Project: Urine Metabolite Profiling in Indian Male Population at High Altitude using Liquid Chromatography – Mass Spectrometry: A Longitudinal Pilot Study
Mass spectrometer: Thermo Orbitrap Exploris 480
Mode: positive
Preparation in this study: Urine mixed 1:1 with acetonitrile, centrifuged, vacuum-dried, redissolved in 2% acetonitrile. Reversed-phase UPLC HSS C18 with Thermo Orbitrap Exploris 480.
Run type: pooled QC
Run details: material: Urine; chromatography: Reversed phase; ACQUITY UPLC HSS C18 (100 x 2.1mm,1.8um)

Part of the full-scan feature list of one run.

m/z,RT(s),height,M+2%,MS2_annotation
243.134,309,8.7e8,1,C11H19N2O4+
192.105,310,8.4e7,-,C8H18NO2S+
296.214,310,5.6e7,-,
130.050,310,5.1e7,-,C5H8NO3+
456.216,312,5.1e8,4,
192.105,312,3.3e8,5,C8H18NO2S+
175.079,312,1.6e8,4,C8H15O2S+
130.050,313,3.5e8,1,C5H8NO3+
265.118,314,5.4e9,1,Phenylacetylglutamine; C13H16N2O4 [M+H]+
248.092,314,2.4e8,-,C13H14NO4+
529.229,314,1.5e8,6,C26H33N4O8+
247.108,314,1.4e8,5,
129.066,314,6.4e7,-,
378.177,314,5.0e7,-,
266.116,314,3.1e7,-,
551.211,315,5.2e7,7,C26H32N4NaO8+
136.076,315,3.5e7,-,
147.076,315,3.4e7,-,
381.188,315,2.5e7,-,
287.100,317,5.1e7,-,C13H16N2O4 [M+Na]+
265.125,317,3.1e7,-,
338.087,317,2.9e7,-,
266.139,319,1.7e8,-,C14H20NO4+
360.202,319,4.6e7,-,C17H30NO7+
372.187,319,2.4e7,-,
263.103,320,1.7e8,-,C13H15N2O4+
300.181,320,5.9e7,-,CAR 8:2;O; C15H25NO5 [M+H]+
427.157,320,2.5e7,-,
318.191,322,3.5e8,1,CAR 8:1;O2; C15H27NO6 [M+H]+
243.134,323,1.0e9,1,C11H19N2O4+
226.107,323,6.9e7,-,C11H16NO4+
130.050,324,8.2e7,-,C5H8NO3+
225.123,324,3.0e7,-,
246.170,325,4.3e7,-,C12H24NO4+
303.101,327,3.8e7,-,C12H19N2O5S+
289.140,327,2.7e7,-,C12H21N2O6+
258.170,328,1.6e8,-,CAR 6:1; C13H23NO4 [M+H]+
263.139,330,1.0e8,-,
459.130,330,3.2e7,-,
390.140,330,2.7e7,-,
207.138,332,3.0e7,-,C13H19O2+
330.191,334,1.9e8,1,CAR 9:2;O2; C16H27NO6 [M+H]+
401.181,334,7.0e7,-,C19H29O9+
275.106,336,5.2e7,5,C11H19N2O4S+
340.176,337,5.3e7,9,
341.171,337,2.7e7,-,
177.055,338,1.6e8,-,
114.066,338,1.1e8,-,C4H8N3O+
276.127,338,9.6e7,5,C12H22NO4S+
252.087,338,5.5e7,-,C12H14NO5+
390.140,339,2.6e7,-,C16H24NO10+
396.187,340,4.9e7,-,C16H30NO10+
243.134,340,2.7e7,-,C11H19N2O4+
318.228,340,2.5e7,-,CAR 9:0;O; C16H31NO5 [M+H]+
302.196,341,2.1e8,1,C15H28NO5+
279.134,342,1.0e8,1,C14H19N2O4+
304.129,343,4.1e8,1,
340.176,343,1.7e8,1,C17H26NO6+
330.191,343,3.6e7,-,CAR 9:2;O2; C16H27NO6 [M+H]+
243.123,344,6.7e7,-,C12H19O5+
220.061,344,6.4e7,-,C11H10NO4+
276.127,344,3.3e7,-,C12H22NO4S+
422.202,345,3.3e7,3,
278.160,345,3.2e7,-,
280.121,345,2.7e7,-,
135.044,346,5.9e7,-,
550.232,346,4.5e7,-,
210.076,346,2.9e7,-,C10H12NO4+
326.196,347,8.9e7,1,CAR 10:3;O; C17H27NO5 [M+H]+
316.212,348,3.9e7,-,
245.150,349,3.1e8,-,C11H20N2O4 [M+H]+
373.150,349,2.6e7,-,C17H25O9+
260.186,352,1.1e8,-,
476.307,352,2.7e7,-,
340.176,353,1.3e8,-,
438.235,354,4.2e7,-,
225.110,354,3.8e7,-,
167.107,354,3.8e7,-,C10H15O2+
261.133,355,6.4e7,-,
243.123,356,1.4e8,-,C12H19O5+
326.196,356,5.9e7,-,CAR 10:3;O; C17H27NO5 [M+H]+
261.160,356,4.6e7,-,
342.191,356,3.4e7,-,CAR 10:3;O2; C17H27NO6 [M+H]+
283.115,356,3.1e7,-,
278.160,356,3.1e7,-,
225.112,356,2.6e7,-,
266.102,357,1.1e8,-,N-Phenylacetylglutamic acid; C13H15NO5 [M+H]+
278.142,358,7.1e7,5,C12H24NO4S+
319.165,358,5.9e7,3,
297.145,358,2.8e7,-,C14H21N2O5+
356.189,358,2.6e7,-,C18H30NO4S+
199.097,358,2.5e7,-,
162.055,360,4.5e7,-,C9H8NO2+
337.176,361,9.3e7,3,
336.108,361,4.5e7,-,C16H18NO7+
328.212,362,2.9e8,1,CAR 10:2;O; C17H29NO5 [M+H]+
520.333,363,3.3e7,-,C22H50NO12+
240.123,364,3.4e7,-,
332.207,366,1.8e8,1,CAR 9:1;O2; C16H29NO6 [M+H]+
114.066,367,1.1e8,-,C4H8N3O+
264.196,369,2.9e7,-,
330.228,370,7.9e7,2,CAR 10:1;O; C17H31NO5 [M+H]+
376.160,370,2.9e7,-,C16H26NO9+
297.145,372,6.0e7,4,C14H21N2O5+
272.186,373,1.5e8,-,CAR 7:1; C14H25NO4 [M+H]+
352.103,373,4.5e7,-,C16H18NO8+
564.359,373,2.5e7,-,
369.129,373,5.1e8,2,C16H21N2O8+
176.071,373,1.6e8,-,
518.223,374,5.1e7,-,C23H36NO12+
257.149,376,2.0e9,1,C12H21N2O4+
283.129,376,1.0e8,-,C13H19N2O5+
240.123,376,5.3e7,-,C12H18NO4+
316.212,376,3.1e7,-,CAR 9:1;O; C16H29NO5 [M+H]+
279.131,376,3.1e7,-,C12H20N2NaO4+
114.066,377,8.5e7,-,
478.229,380,4.1e7,-,C21H36NO11+
266.102,380,2.8e7,-,
344.207,381,1.3e8,2,CAR 10:2;O2; C17H29NO6 [M+H]+
114.066,381,1.0e8,-,C4H8N3O+
466.186,381,3.2e7,-,
378.176,382,3.4e7,-,C16H28NO9+
369.239,383,9.3e7,-,C19H33N2O5+
304.212,384,2.2e8,-,CAR 8:0;O; C15H29NO5 [M+H]+
272.186,385,3.7e8,-,CAR 7:1; C14H25NO4 [M+H]+
284.186,385,2.4e8,-,CAR 8:2; C15H25NO4 [M+H]+
302.142,385,1.4e8,-,C14H24NO4S+
330.228,385,7.5e7,-,CAR 10:1;O; C17H31NO5 [M+H]+
433.237,386,9.2e7,-,C20H37N2O6S+
261.115,386,4.9e7,34,
363.165,386,2.6e7,-,
269.150,387,3.3e8,-,C13H21N2O4+
392.155,387,7.6e7,-,C16H26NO10+
394.171,387,5.4e7,-,
375.262,388,6.1e7,-,
332.243,389,2.9e7,-,
458.203,389,2.5e7,-,
328.212,390,9.2e7,-,CAR 10:2;O; C17H29NO5 [M+H]+
462.234,390,8.9e7,3,C21H36NO10+
316.212,390,4.8e7,-,C16H30NO5+
474.252,390,3.1e7,-,
456.242,390,2.4e7,-,
346.223,391,1.2e8,-,CAR 10:1;O2; C17H31NO6 [M+H]+
344.243,391,8.6e7,-,
396.169,391,3.5e7,-,
275.131,392,1.1e8,35,
342.228,392,1.1e8,-,CAR 11:2;O; C18H31NO5 [M+H]+
372.238,392,7.3e7,-,CAR 12:2;O2; C19H33NO6 [M+H]+
272.186,392,5.9e7,-,CAR 7:1; C14H25NO4 [M+H]+
304.158,392,4.0e7,-,
302.196,393,7.3e7,-,CAR 8:1;O; C15H27NO5 [M+H]+
271.165,393,6.2e7,-,C13H23N2O4+
119.086,393,3.8e7,-,
305.113,393,2.8e7,-,
368.207,393,2.8e7,-,
249.149,393,2.7e7,-,
231.138,393,2.4e7,-,
267.134,394,2.0e8,6,C13H19N2O4+
239.139,394,4.6e7,-,
380.192,394,2.7e7,-,
259.165,395,2.0e8,-,
447.198,396,5.0e7,-,
385.186,396,3.4e7,-,C19H29O8+
326.196,397,3.6e7,-,
376.270,398,4.5e7,-,
478.192,398,3.7e7,7,
267.123,398,3.6e7,-,C14H19O5+
285.133,398,3.0e7,-,C14H21O6+
274.201,399,1.6e8,-,
265.144,399,2.6e7,-,
461.166,399,2.4e7,-,
220.137,400,1.1e8,-,C10H22NO2S+
354.228,400,4.8e7,-,CAR 12:3;O; C19H31NO5 [M+H]+
508.218,400,2.4e7,-,
328.212,401,2.0e8,2,CAR 10:2;O; C17H29NO5 [M+H]+
247.108,401,1.1e8,9,
203.110,401,7.8e7,-,C10H19O2S+
444.187,401,6.4e7,-,C20H30NO10+
294.170,401,4.1e7,-,C16H24NO4+
368.153,401,3.2e7,-,
671.245,401,2.8e7,-,
170.060,402,1.6e9,1,
245.092,402,7.9e8,1,
489.177,402,8.5e7,-,
343.223,402,5.5e7,-,
504.208,402,4.8e7,-,
330.228,403,3.8e8,1,CAR 10:1;O; C17H31NO5 [M+H]+
685.260,403,5.7e7,-,
486.234,403,2.5e7,-,
458.202,404,4.4e7,-,
501.208,404,3.3e7,-,
317.113,404,2.4e7,-,
568.239,404,2.3e7,-,
370.169,404,2.3e7,-,
374.254,405,1.7e8,-,CAR 12:1;O2; C19H35NO6 [M+H]+
424.218,405,1.3e8,-,C18H34NO10+
332.243,405,8.4e7,-,
407.191,405,6.5e7,-,C18H31O10+
389.181,405,6.4e7,-,
308.186,405,3.4e7,-,
